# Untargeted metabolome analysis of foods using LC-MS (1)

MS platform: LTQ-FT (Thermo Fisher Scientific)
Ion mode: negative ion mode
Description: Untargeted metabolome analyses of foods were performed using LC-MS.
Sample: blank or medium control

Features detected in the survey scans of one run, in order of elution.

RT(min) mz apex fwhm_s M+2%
70.04 403.212 7.2e2 147 -
70.10 435.238 1.6e3 445 -
70.10 394.601 1.2e3 23 -
70.10 424.954 1.2e3 36 -
70.10 345.226 1.1e3 65 -
70.10 460.365 9.0e2 20 -
70.10 502.219 8.0e2 23 -
70.10 368.295 5.4e2 13 -
70.15 394.616 1.2e3 43 -
70.15 1110.500 6.6e2 82 -
70.15 257.174 6.1e2 36 -
70.21 690.545 1.9e3 20 -
70.21 613.820 1.8e3 33 -
70.21 552.439 1.5e3 33 -
70.21 424.956 1.0e3 30 -
70.21 920.722 9.5e2 39 -
70.21 325.200 5.9e2 122 -
70.26 789.190 1.6e3 26 -
70.26 502.226 1.0e3 95 -
70.26 1104.850 8.8e2 39 -
70.26 376.982 6.4e2 39 -
70.32 292.981 1.6e3 36 -
70.32 1381.033 1.1e3 33 -
70.32 460.369 7.1e2 42 -
70.37 613.829 2.1e3 39 -
70.37 552.448 1.4e3 55 -
70.37 449.217 5.4e2 75 -
70.43 271.172 1.5e3 66 -
70.43 327.215 7.9e2 268 -
70.48 690.583 1.5e3 16 -
70.48 613.854 1.4e3 36 -
70.48 339.234 1.1e3 143 -
70.48 530.961 9.3e2 39 -
70.48 394.624 6.4e2 26 -
70.48 269.174 6.4e2 222 -
70.54 325.182 1.5e3 251 -
70.59 417.228 7.1e2 92 -
70.64 638.944 1.4e3 62 -
70.64 424.962 9.8e2 39 -
70.64 590.964 9.0e2 33 -
70.64 394.600 8.5e2 16 -
70.64 357.207 5.6e2 156 -
70.70 355.228 8.5e2 45 -
70.75 371.223 1.7e3 178 -
70.75 424.972 1.2e3 39 -
70.75 394.618 1.1e3 23 -
70.75 460.384 7.5e2 29 -
70.81 394.612 1.1e3 45 -
70.86 789.211 1.8e3 23 -
70.86 552.456 1.4e3 23 -
70.86 1381.073 1.2e3 29 -
70.86 424.967 1.1e3 16 -
70.86 345.208 1.0e3 45 -
70.86 920.739 9.4e2 29 -
70.86 1104.874 9.2e2 29 -
70.86 460.378 8.9e2 79 -
70.86 502.233 8.0e2 45 -
70.91 407.280 7.9e2 82 -
70.91 280.981 5.8e2 97 -
70.97 353.212 1.8e3 234 -
70.97 403.249 1.1e3 59 -
70.97 341.249 5.3e2 82 -
71.02 613.821 1.8e3 26 -
71.02 297.151 5.3e2 20 -
71.08 552.436 1.3e3 23 -
71.08 424.951 1.1e3 59 -
71.08 339.197 1.1e3 81 -
71.08 920.711 8.7e2 13 -
71.08 269.174 8.2e2 138 -
71.08 460.364 6.5e2 39 -
71.13 690.547 1.9e3 36 -
71.13 331.247 1.2e3 23 -
71.13 457.199 5.4e2 23 -
71.19 552.461 1.0e3 16 -
71.24 690.498 5.9e2 20 -
71.24 325.199 5.5e2 19 -
71.29 789.159 1.8e3 23 -
71.29 1380.992 1.4e3 23 -
71.29 552.418 1.4e3 26 -
71.29 394.590 1.1e3 26 -
71.29 424.941 1.1e3 29 -
71.29 394.584 1.0e3 29 -
71.29 1104.803 9.2e2 16 -
71.29 502.200 8.9e2 19 -
71.29 460.353 7.7e2 29 -
71.35 371.223 1.3e3 13 -
71.35 552.131 1.1e3 153 -
71.35 920.684 1.0e3 23 -
71.35 502.208 8.5e2 23 -
71.40 789.175 1.8e3 42 -
71.40 552.428 1.5e3 26 -
71.40 424.946 1.2e3 29 -
71.40 403.249 1.1e3 106 -
71.40 1110.536 6.1e2 32 -
71.45 345.226 1.3e3 91 -
71.45 285.205 5.9e2 81 -
71.45 285.187 5.9e2 121 -
71.62 251.070 9.1e2 33 -
71.67 613.835 1.5e3 13 -
71.67 789.218 1.4e3 10 -
